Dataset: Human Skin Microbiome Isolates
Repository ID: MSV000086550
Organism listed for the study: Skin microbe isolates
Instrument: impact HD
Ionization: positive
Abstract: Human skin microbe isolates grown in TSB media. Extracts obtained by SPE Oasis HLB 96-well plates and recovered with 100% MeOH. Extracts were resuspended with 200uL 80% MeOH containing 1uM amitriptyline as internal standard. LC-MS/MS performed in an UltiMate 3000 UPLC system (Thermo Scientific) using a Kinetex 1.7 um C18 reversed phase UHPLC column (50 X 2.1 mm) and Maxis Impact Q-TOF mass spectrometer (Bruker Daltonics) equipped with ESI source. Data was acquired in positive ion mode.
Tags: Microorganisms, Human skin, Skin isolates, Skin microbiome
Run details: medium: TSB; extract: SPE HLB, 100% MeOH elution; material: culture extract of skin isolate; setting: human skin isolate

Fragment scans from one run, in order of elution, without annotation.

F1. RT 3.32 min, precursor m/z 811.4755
m/z 155.0585 (67)  169.1119 (51)  197.1086 (52)  226.1379 (59)  254.1352 (141)  263.1250 (211)  308.1864 (42)  325.2132 (145)  353.2087 (217)  354.2123 (47)  360.1829 (1000)  361.1858 (208)  424.2868 (124)  452.2817 (188)  453.2843 (49)  811.4733 (66)

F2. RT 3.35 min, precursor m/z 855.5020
m/z 197.1092 (75)  199.0887 (42)  263.1252 (183)  296.1851 (76)  298.1644 (198)  360.1831 (1000)  361.1861 (229)  369.2411 (63)  395.2580 (43)  397.2376 (370)  398.2406 (78)  459.2556 (53)  468.3141 (75)  478.2990 (58)  496.3095 (346)  497.3125 (97)  855.5018 (144)

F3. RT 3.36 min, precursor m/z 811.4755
m/z 155.0587 (66)  169.1115 (46)  197.1086 (46)  226.1376 (48)  254.1352 (133)  263.1252 (196)  264.1269 (40)  325.2122 (135)  353.2094 (189)  354.2117 (44)  360.1831 (1000)  361.1866 (234)  424.2852 (123)  452.2814 (151)  811.4760 (56)

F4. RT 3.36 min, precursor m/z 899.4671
m/z 698.3899 (37)  699.3868 (27)  855.4399 (563)  856.4426 (214)  857.4446 (62)  899.4662 (1000)

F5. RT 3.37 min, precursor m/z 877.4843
m/z 70.0307 (10)  86.0274 (10)  86.0640 (18)  115.0570 (16)  120.0544 (24)  129.0766 (18)  136.0495 (10)  143.0934 (14)  155.0580 (19)  169.1116 (10)  171.0548 (17)  189.0661 (11)  199.0890 (16)  226.1010 (11)  227.0895 (17)  244.1135 (10)  263.1264 (14)  341.1676 (12)  360.1843 (12)  481.2366 (13)  686.3817 (31)  730.4099 (27)  731.4169 (16)  833.4570 (208)  834.4595 (83)  835.4703 (24)  874.4622 (14)  877.4846 (1000)

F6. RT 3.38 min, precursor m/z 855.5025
m/z 197.1088 (85)  199.0886 (46)  263.1250 (220)  296.1856 (77)  298.1644 (220)  360.1834 (1000)  361.1863 (226)  369.2415 (71)  395.2592 (46)  397.2378 (365)  398.2412 (84)  459.2556 (48)  468.3141 (70)  478.2991 (60)  496.3098 (325)  497.3127 (90)  855.5017 (134)

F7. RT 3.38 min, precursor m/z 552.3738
m/z 70.0302 (73)  86.0639 (54)  183.1286 (363)  184.1317 (44)  211.1259 (506)  212.1294 (73)  229.1379 (1000)  230.1412 (156)  306.2048 (43)  324.2172 (115)  342.2285 (54)  552.3736 (118)

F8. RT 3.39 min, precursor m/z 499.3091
m/z 70.0302 (416)  86.0644 (916)  118.0584 (223)  127.0606 (90)  155.0577 (179)  183.1283 (474)  211.1260 (220)  231.1535 (1000)  232.1565 (128)  239.1344 (303)  240.1427 (267)  256.1622 (328)  265.1517 (706)  274.1403 (95)  279.1501 (180)  296.1599 (169)  302.1366 (91)  313.1863 (198)  313.6818 (776)  314.1811 (345)  314.6842 (90)  327.6794 (967)  328.1803 (533)  328.6801 (129)  370.2238 (182)  370.7334 (94)  384.2210 (122)  410.2464 (104)

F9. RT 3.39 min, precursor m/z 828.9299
m/z 115.0579 (62)  120.0533 (53)  147.0522 (41)  226.1008 (178)  244.1134 (241)  323.1608 (69)  341.1723 (1000)  342.1751 (188)  395.2204 (42)  406.2017 (57)  434.1978 (193)  435.2019 (52)  436.2486 (56)  488.2474 (41)  526.2646 (88)  531.2540 (70)  616.3444 (57)  644.3372 (99)  645.3442 (91)  673.3398 (202)  674.3411 (68)  675.3395 (40)

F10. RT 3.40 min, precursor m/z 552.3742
m/z 70.0301 (107)  86.0641 (68)  183.1286 (393)  184.1317 (56)  211.1258 (498)  212.1293 (73)  229.1379 (1000)  230.1409 (160)  324.2174 (101)  342.2292 (50)  552.3740 (91)

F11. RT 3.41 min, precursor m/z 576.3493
m/z 70.0303 (138)  86.0645 (340)  127.0598 (86)  155.0582 (106)  183.1280 (317)  211.1253 (187)  231.1532 (638)  232.1569 (94)  324.2181 (77)  331.1837 (86)  342.1938 (167)  342.6956 (71)  356.1905 (110)  390.7235 (446)  391.2241 (227)  404.7196 (1000)  405.2204 (599)  405.7238 (179)  410.2442 (142)  441.3020 (87)  447.2654 (321)  447.7671 (200)  461.2643 (363)  461.7649 (229)  503.8095 (77)  517.8077 (128)  518.3090 (83)  574.3560 (347)

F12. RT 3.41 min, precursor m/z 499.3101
m/z 70.0301 (417)  72.0462 (139)  86.0639 (1000)  115.0588 (147)  118.0604 (190)  120.0535 (192)  129.0761 (203)  155.0588 (206)  183.1286 (650)  211.1278 (246)  217.1165 (150)  231.1534 (917)  232.1563 (127)  239.1340 (344)  240.1426 (204)  256.1610 (282)  265.1519 (826)  279.1501 (260)  296.1613 (163)  313.1856 (218)  313.6809 (755)  314.1836 (418)  327.6777 (942)  328.1806 (683)  328.6816 (168)  370.2270 (241)  384.2216 (128)  410.2416 (158)

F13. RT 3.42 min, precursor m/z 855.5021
m/z 70.0304 (52)  115.0577 (56)  120.0530 (101)  155.0571 (89)  171.0541 (66)  183.1310 (47)  189.0670 (55)  197.1081 (81)  199.0891 (73)  207.0927 (48)  263.1251 (258)  296.1837 (70)  298.1641 (179)  341.1737 (90)  360.1827 (1000)  361.1870 (214)  369.2439 (73)  395.2562 (59)  397.2384 (345)  398.2434 (79)  468.3133 (102)  478.2990 (60)  496.3077 (389)  497.3107 (105)  644.0093 (141)  851.9139 (80)  852.4200 (81)  855.5018 (159)

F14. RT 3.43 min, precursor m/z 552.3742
m/z 70.0301 (115)  86.0639 (59)  183.1284 (432)  184.1314 (56)  211.1261 (481)  212.1304 (78)  229.1379 (1000)  230.1413 (149)  306.2068 (42)  324.2173 (90)  342.2279 (46)  552.3727 (80)

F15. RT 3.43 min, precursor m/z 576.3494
m/z 70.0301 (162)  86.0639 (388)  127.0597 (85)  155.0581 (178)  183.1283 (305)  211.1265 (248)  231.1536 (586)  232.1559 (80)  317.1844 (66)  324.2167 (75)  331.1816 (77)  342.1935 (167)  342.6932 (87)  356.1911 (133)  390.7224 (421)  391.2234 (244)  404.7196 (1000)  405.2197 (618)  405.7202 (200)  410.2465 (138)  441.3004 (84)  447.2657 (301)  447.7673 (239)  461.2661 (320)  461.7648 (138)  517.8081 (119)  518.3051 (90)  574.3553 (180)

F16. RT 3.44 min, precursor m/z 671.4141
m/z 120.0529 (57)  126.0283 (45)  171.1276 (40)  195.0933 (43)  217.1158 (89)  245.1135 (128)  279.1577 (87)  342.1700 (45)  360.1830 (83)  376.2149 (194)  377.2191 (56)  473.2714 (1000)  474.2744 (321)  475.2767 (50)

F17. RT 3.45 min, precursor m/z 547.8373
m/z 70.0310 (121)  86.0642 (203)  120.0531 (74)  127.0593 (40)  129.0766 (79)  155.0583 (45)  171.0548 (40)  183.1289 (387)  211.1255 (500)  229.1375 (1000)  231.1530 (100)  263.1262 (59)  306.2066 (41)  313.6811 (112)  324.2186 (145)  327.6772 (51)  328.1771 (46)  342.2319 (68)  362.2078 (101)  362.7090 (107)  376.2085 (345)  376.7097 (200)  377.2133 (85)  432.7564 (41)  433.2476 (44)  439.2843 (58)

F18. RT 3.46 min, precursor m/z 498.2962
m/z 70.0300 (140)  72.0459 (150)  84.0115 (161)  86.0649 (179)  101.0410 (173)  116.0427 (886)  120.0532 (429)  126.0285 (137)  171.1274 (1000)  195.0931 (240)  197.1082 (145)  199.1246 (868)  200.1281 (150)  217.1153 (238)  226.1013 (319)  227.0859 (382)  245.1120 (411)  314.1745 (155)  342.1718 (981)  343.1750 (221)  358.2051 (172)  359.2029 (130)  427.2649 (265)  441.2464 (147)  455.2604 (533)  456.2638 (188)  472.2867 (240)  486.2665 (131)

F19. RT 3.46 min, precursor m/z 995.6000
m/z 199.1258 (59)  342.1716 (102)  455.2608 (157)  554.3303 (45)  583.3221 (240)  584.3265 (68)  639.3857 (42)  682.3916 (63)  698.3885 (1000)  699.3926 (387)  700.3966 (84)  752.4738 (155)  753.4764 (63)  797.4582 (86)  880.5347 (234)  881.5401 (115)  995.5970 (300)

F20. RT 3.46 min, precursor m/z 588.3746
m/z 70.0302 (205)  86.0640 (285)  120.0530 (314)  183.1286 (638)  184.1307 (102)  199.1621 (107)  211.1262 (650)  212.1280 (113)  217.1151 (636)  218.1206 (124)  227.1584 (92)  231.1543 (191)  245.1125 (1000)  246.1164 (261)  263.1263 (170)  324.2186 (220)  325.2217 (44)  358.2046 (474)  359.2060 (107)  376.2189 (45)  441.3018 (146)  442.3068 (81)  443.2953 (115)  444.3020 (44)  471.2909 (203)  472.2977 (87)  473.2760 (43)  588.3718 (230)

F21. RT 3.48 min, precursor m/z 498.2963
m/z 70.0302 (153)  72.0458 (130)  84.0116 (202)  86.0636 (273)  101.0405 (183)  116.0426 (942)  120.0531 (506)  171.1276 (975)  195.0932 (254)  197.1099 (191)  199.1250 (868)  200.1270 (132)  217.1163 (296)  226.1020 (301)  227.0858 (400)  242.1346 (128)  245.1123 (534)  314.1772 (179)  342.1721 (1000)  343.1744 (281)  358.2065 (174)  359.2028 (117)  395.2633 (123)  427.2657 (333)  441.2416 (150)  455.2609 (551)  456.2644 (170)  472.2892 (173)

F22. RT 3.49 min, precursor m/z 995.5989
m/z 120.0532 (41)  199.1259 (53)  342.1724 (112)  427.2645 (44)  455.2601 (143)  456.2600 (41)  472.2874 (45)  554.3334 (45)  583.3235 (301)  584.3235 (98)  682.3903 (102)  683.3948 (52)  698.3893 (1000)  699.3917 (376)  700.3976 (104)  752.4741 (158)  753.4764 (78)  797.4588 (85)  798.4688 (43)  880.5324 (233)  881.5355 (163)  882.5413 (42)  995.5970 (291)

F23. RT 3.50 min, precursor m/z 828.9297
m/z 115.0581 (79)  120.0540 (157)  129.0747 (57)  155.0571 (75)  189.0684 (69)  198.1049 (65)  209.0728 (63)  226.1026 (217)  227.0854 (94)  244.1127 (303)  263.1237 (68)  323.1601 (70)  341.1715 (1000)  342.1758 (168)  360.1815 (65)  395.2208 (77)  406.2053 (65)  434.1998 (206)  435.2010 (68)  436.2523 (99)  488.2484 (83)  526.2661 (144)  531.2547 (126)  616.3424 (74)  644.3427 (131)  645.3480 (94)  673.3355 (276)  674.3379 (132)

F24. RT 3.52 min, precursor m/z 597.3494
m/z 70.0306 (139)  86.0639 (261)  101.0406 (177)  116.0423 (687)  169.1103 (127)  197.1086 (209)  199.0878 (142)  226.1015 (407)  227.0859 (495)  242.1336 (300)  296.1836 (205)  297.1759 (338)  297.6755 (138)  298.1648 (501)  342.1722 (535)  343.1742 (130)  345.7018 (199)  369.2423 (121)  397.2372 (774)  398.2416 (215)  427.2614 (131)  455.2601 (419)  468.3141 (139)  496.3102 (1000)  497.3108 (327)  583.3237 (312)  584.3255 (139)  593.3648 (294)

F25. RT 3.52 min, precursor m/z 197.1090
m/z 70.0301 (424)  72.0465 (209)  98.0290 (309)  99.0329 (80)  100.0487 (107)  108.0497 (58)  113.0422 (59)  124.0859 (443)  127.0565 (51)  137.0467 (114)  137.0791 (51)  141.1143 (131)  153.0432 (131)  154.0500 (1000)  155.0548 (116)  169.1118 (402)  197.1092 (387)

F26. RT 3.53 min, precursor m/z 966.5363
m/z 263.1246 (123)  360.1830 (1000)  361.1855 (219)  381.2049 (41)  409.2013 (139)  480.2781 (47)  508.2726 (206)  509.2779 (57)  607.3422 (84)

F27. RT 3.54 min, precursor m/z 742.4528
m/z 120.0533 (81)  127.0598 (196)  155.0583 (484)  183.1286 (786)  184.1320 (90)  211.1261 (1000)  212.1292 (129)  217.1163 (116)  231.1539 (338)  245.1129 (133)  274.1414 (101)  284.1268 (257)  302.1383 (255)  324.2180 (434)  325.2209 (86)  370.2051 (113)  371.2015 (162)  399.1962 (278)  441.3021 (862)  442.3055 (250)  484.2886 (255)  485.2918 (82)  512.2839 (291)  513.2870 (90)  597.3755 (180)  625.3712 (330)  626.3738 (141)  742.4522 (391)

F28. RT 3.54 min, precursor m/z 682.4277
m/z 70.0306 (154)  86.0641 (445)  183.1284 (489)  185.1442 (793)  211.1259 (706)  213.1411 (406)  231.1538 (1000)  245.1128 (193)  324.2168 (320)  404.7202 (252)  441.3018 (650)  442.3038 (149)  455.2596 (159)  461.2633 (321)  461.7671 (207)  462.2721 (225)  510.7994 (803)  511.3009 (534)  511.8012 (186)  517.8080 (185)  518.3085 (146)  553.3448 (177)  567.3434 (535)  567.8434 (383)  568.3470 (251)  623.8863 (266)  624.3876 (267)  682.4257 (163)

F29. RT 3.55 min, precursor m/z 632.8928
m/z 70.0303 (244)  86.0646 (487)  120.0544 (128)  169.1115 (132)  183.1293 (346)  211.1259 (382)  231.1539 (737)  263.1241 (176)  376.2060 (124)  398.7371 (197)  404.7190 (207)  412.7347 (142)  413.2378 (145)  441.2994 (180)  447.2625 (262)  447.7657 (163)  461.2631 (1000)  461.7652 (648)  503.8090 (353)  504.3086 (195)  517.8074 (427)  518.3088 (315)  574.3524 (135)  574.8518 (155)  608.3080 (175)  608.8085 (186)  630.3213 (250)  630.8235 (148)

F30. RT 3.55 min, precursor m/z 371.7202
m/z 70.0305 (150)  72.0467 (156)  86.0643 (510)  118.0583 (198)  120.0530 (147)  127.0603 (517)  155.0579 (1000)  156.0613 (112)  183.1282 (700)  184.1318 (105)  186.0884 (61)  195.1293 (224)  196.1334 (49)  211.1260 (289)  217.1157 (341)  218.1185 (58)  223.1270 (214)  231.1538 (52)  245.1132 (184)  252.1202 (77)  256.1290 (140)  268.1528 (70)  274.1416 (219)  284.1261 (699)  285.1277 (144)  302.1383 (223)  303.1407 (66)  370.2050 (125)

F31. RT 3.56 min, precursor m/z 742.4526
m/z 120.0533 (92)  127.0601 (208)  155.0584 (506)  183.1287 (826)  184.1316 (103)  211.1261 (1000)  212.1290 (150)  217.1161 (126)  231.1537 (321)  245.1124 (132)  274.1424 (99)  284.1270 (267)  302.1382 (244)  324.2180 (389)  325.2209 (94)  370.2047 (108)  371.2011 (147)  399.1958 (280)  441.3016 (780)  442.3046 (215)  484.2881 (246)  485.2914 (81)  512.2838 (257)  513.2863 (80)  597.3745 (150)  625.3708 (283)  626.3737 (140)  742.4515 (328)

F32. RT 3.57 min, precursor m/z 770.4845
m/z 199.1248 (93)  245.1136 (54)  279.1574 (49)  360.1829 (43)  376.2154 (132)  473.2719 (1000)  474.2749 (315)  475.2781 (51)  572.3435 (53)

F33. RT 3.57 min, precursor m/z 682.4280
m/z 70.0303 (144)  86.0639 (506)  183.1285 (339)  185.1448 (815)  211.1263 (473)  213.1419 (344)  231.1535 (1000)  232.1572 (164)  324.2193 (180)  404.7185 (208)  405.2207 (143)  441.3016 (312)  461.2631 (263)  461.7668 (166)  462.2698 (256)  462.7722 (129)  496.8011 (116)  510.7995 (668)  511.3017 (442)  511.8017 (174)  517.8065 (150)  553.3447 (153)  553.8466 (120)  567.3444 (396)  567.8441 (331)  568.3467 (193)  623.8848 (241)  624.3878 (227)

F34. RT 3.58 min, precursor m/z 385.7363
m/z 70.0301 (269)  72.0462 (191)  86.0643 (200)  120.0531 (1000)  121.0565 (99)  126.0273 (136)  132.0768 (205)  167.0957 (183)  169.1114 (222)  171.1277 (604)  172.1297 (100)  184.1191 (161)  195.0921 (231)  197.1087 (370)  199.1252 (968)  200.1307 (80)  217.1165 (231)  245.1122 (115)  279.1590 (126)  280.1878 (105)  294.1692 (157)  296.1850 (280)  298.1997 (272)  299.2057 (68)  314.1759 (67)  324.1817 (112)  342.1709 (221)  376.2162 (74)

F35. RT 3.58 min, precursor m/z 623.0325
m/z 289.9309 (60)  331.9439 (103)  333.9394 (45)  351.9517 (88)  393.9643 (213)  413.9698 (135)  415.9670 (130)  455.9821 (197)  457.9763 (69)  475.9890 (228)  477.9851 (380)  540.0040 (1000)  541.0043 (95)  558.0148 (323)  623.0317 (964)

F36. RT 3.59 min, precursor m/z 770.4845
m/z 199.1253 (92)  217.1166 (42)  245.1126 (48)  279.1571 (45)  360.1826 (46)  376.2149 (137)  473.2710 (1000)  474.2753 (307)  475.2784 (43)  572.3417 (50)

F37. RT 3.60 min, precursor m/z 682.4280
m/z 70.0309 (261)  86.0643 (768)  120.0537 (161)  183.1289 (695)  185.1432 (768)  211.1255 (833)  213.1408 (334)  231.1550 (1000)  232.1591 (194)  245.1122 (185)  263.1238 (252)  324.2153 (308)  404.7167 (243)  405.2243 (136)  441.3010 (654)  442.3058 (192)  455.2568 (216)  461.2675 (168)  461.7645 (181)  462.2691 (186)  510.8000 (561)  511.3014 (327)  517.8098 (188)  553.3510 (140)  567.3436 (405)  567.8492 (261)  568.3440 (176)  623.8872 (182)

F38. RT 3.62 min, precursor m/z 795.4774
m/z 70.0305 (219)  86.0638 (416)  169.1115 (235)  183.1282 (425)  197.1098 (222)  199.0885 (335)  209.0741 (308)  211.1254 (500)  227.0863 (312)  231.1537 (897)  280.1525 (545)  308.1480 (273)  324.2180 (218)  326.1598 (469)  393.2424 (398)  421.2379 (298)  439.2496 (304)  441.3007 (587)  478.2612 (284)  496.2719 (204)  552.3201 (195)  566.3173 (288)  614.8432 (182)  680.3918 (251)  680.8948 (286)  736.9373 (213)  737.4376 (217)  795.4752 (1000)

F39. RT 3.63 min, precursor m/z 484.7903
m/z 70.0300 (354)  86.0642 (128)  120.0532 (241)  132.0762 (233)  169.1115 (181)  171.0904 (169)  195.0943 (80)  197.1091 (264)  199.0891 (290)  217.1152 (129)  245.1131 (99)  279.1576 (177)  280.1530 (109)  296.1851 (330)  297.1751 (188)  297.6757 (101)  298.1655 (686)  299.1668 (166)  342.1703 (135)  369.2409 (184)  376.2150 (87)  379.2289 (88)  395.2585 (199)  397.2375 (1000)  398.2404 (238)  468.3134 (189)  473.2707 (145)  478.2976 (178)

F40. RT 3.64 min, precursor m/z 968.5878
m/z 197.1087 (47)  296.1842 (46)  298.1637 (120)  369.2422 (45)  376.2139 (59)  397.2372 (246)  398.2407 (67)  468.3128 (47)  473.2715 (1000)  474.2748 (297)  475.2767 (54)  478.2989 (42)  496.3099 (233)  497.3092 (59)  572.3423 (49)  968.5851 (169)

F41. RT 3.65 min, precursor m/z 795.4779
m/z 70.0305 (144)  86.0633 (279)  120.0531 (155)  155.0569 (129)  169.1127 (120)  171.0407 (1000)  183.1279 (249)  189.0683 (181)  199.0894 (294)  209.0736 (203)  211.1272 (383)  227.0859 (220)  231.1531 (411)  280.1518 (315)  308.1468 (115)  324.2187 (145)  326.1598 (198)  393.2392 (192)  421.2396 (115)  439.2507 (244)  441.2998 (318)  478.2626 (182)  566.3149 (141)  680.3926 (155)  680.8976 (150)  681.3997 (115)  737.4379 (120)  795.4799 (479)

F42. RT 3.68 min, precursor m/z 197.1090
m/z 70.0304 (302)  72.0459 (104)  83.9829 (45)  92.9889 (46)  98.0302 (436)  100.0462 (81)  108.0241 (42)  111.9998 (42)  124.0842 (425)  141.1127 (191)  153.0417 (142)  154.0501 (1000)  155.0546 (76)  169.1125 (217)  195.0952 (50)  197.1079 (413)

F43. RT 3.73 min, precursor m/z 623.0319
m/z 125.9649 (41)  269.9235 (47)  289.9301 (74)  290.9142 (48)  331.9434 (127)  351.9510 (93)  353.9461 (50)  373.9549 (47)  393.9634 (236)  395.9594 (48)  413.9709 (142)  415.9661 (141)  455.9821 (205)  457.9791 (70)  475.9890 (201)  477.9852 (382)  540.0031 (1000)  541.0068 (93)  558.0150 (317)  623.0314 (858)

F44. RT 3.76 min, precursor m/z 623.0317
m/z 269.9227 (49)  289.9315 (55)  331.9436 (122)  351.9500 (74)  353.9464 (51)  393.9628 (196)  413.9693 (129)  415.9666 (128)  455.9829 (179)  457.9807 (50)  475.9897 (203)  477.9856 (386)  540.0035 (1000)  541.0056 (108)  558.0148 (272)  623.0311 (971)

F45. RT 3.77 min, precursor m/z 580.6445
m/z 70.0290 (414)  86.0636 (990)  118.0582 (381)  167.0595 (189)  169.1110 (1000)  195.0550 (176)  197.1086 (184)  213.0686 (221)  231.1555 (448)  241.0663 (190)  338.1241 (237)  424.2066 (401)  499.2388 (179)  500.2859 (283)

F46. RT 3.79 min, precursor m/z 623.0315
m/z 289.9310 (60)  331.9445 (113)  351.9508 (83)  353.9473 (42)  373.9574 (43)  393.9625 (208)  413.9695 (110)  415.9672 (138)  455.9838 (206)  457.9793 (68)  475.9896 (200)  477.9851 (387)  540.0038 (1000)  541.0039 (112)  558.0151 (309)  623.0313 (959)

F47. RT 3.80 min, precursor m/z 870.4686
m/z 70.0301 (74)  86.0276 (70)  86.0644 (143)  115.0580 (59)  120.0523 (213)  127.0588 (107)  129.0748 (62)  136.0491 (148)  155.0585 (57)  156.0549 (60)  171.0551 (61)  183.1274 (62)  189.0665 (127)  204.0660 (61)  226.1005 (68)  227.0838 (100)  231.1555 (59)  233.1521 (78)  235.0932 (90)  244.1166 (68)  474.2733 (63)  860.9557 (54)  861.4621 (54)  861.9439 (54)  862.4540 (72)  862.9666 (145)  863.4774 (98)  870.4692 (1000)

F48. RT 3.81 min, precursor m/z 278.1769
m/z 84.0482 (61)  91.0227 (503)  103.0245 (52)  105.0403 (549)  115.0260 (141)  117.0420 (664)  118.0457 (62)  129.0436 (232)  141.0447 (101)  155.0620 (393)  178.0567 (299)  179.0641 (362)  180.0678 (46)  190.0576 (61)  191.0655 (1000)  192.0711 (274)  193.0805 (160)  203.0665 (314)  204.0740 (333)  205.0820 (528)  206.0860 (75)  207.0971 (48)  217.0834 (119)  218.0914 (693)  219.0945 (117)  233.1160 (737)  234.1191 (123)  278.1769 (346)

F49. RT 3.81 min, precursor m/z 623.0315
m/z 269.9234 (42)  289.9305 (52)  290.9146 (45)  329.9479 (52)  331.9447 (119)  351.9500 (75)  353.9466 (54)  373.9568 (41)  393.9624 (232)  413.9709 (156)  415.9655 (144)  455.9830 (189)  457.9778 (76)  475.9886 (214)  477.9856 (397)  540.0035 (1000)  541.0076 (103)  558.0148 (326)  623.0309 (928)

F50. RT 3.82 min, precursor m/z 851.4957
m/z 70.0299 (206)  86.0646 (306)  129.0745 (140)  155.0574 (119)  169.1107 (571)  183.1294 (347)  189.0663 (126)  197.1082 (184)  211.1266 (414)  231.1529 (528)  232.1553 (134)  324.2170 (212)  338.1252 (364)  409.2008 (475)  410.2000 (140)  437.1977 (1000)  438.2003 (224)  441.3019 (495)  550.2870 (331)  551.2879 (111)  607.3045 (188)  622.0325 (143)  630.8390 (115)  644.0123 (768)  645.0139 (120)  679.3679 (101)  712.3970 (103)  735.9153 (116)

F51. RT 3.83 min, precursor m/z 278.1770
m/z 84.0482 (61)  91.0228 (463)  105.0403 (553)  106.0438 (49)  115.0262 (134)  117.0420 (712)  118.0453 (57)  129.0435 (210)  141.0448 (96)  155.0619 (395)  178.0567 (284)  179.0640 (366)  190.0580 (60)  191.0656 (1000)  192.0712 (256)  193.0805 (153)  203.0664 (308)  204.0740 (326)  205.0822 (561)  206.0852 (84)  207.0971 (52)  217.0837 (106)  218.0914 (688)  219.0951 (107)  231.0999 (49)  233.1159 (772)  234.1189 (137)  278.1769 (407)
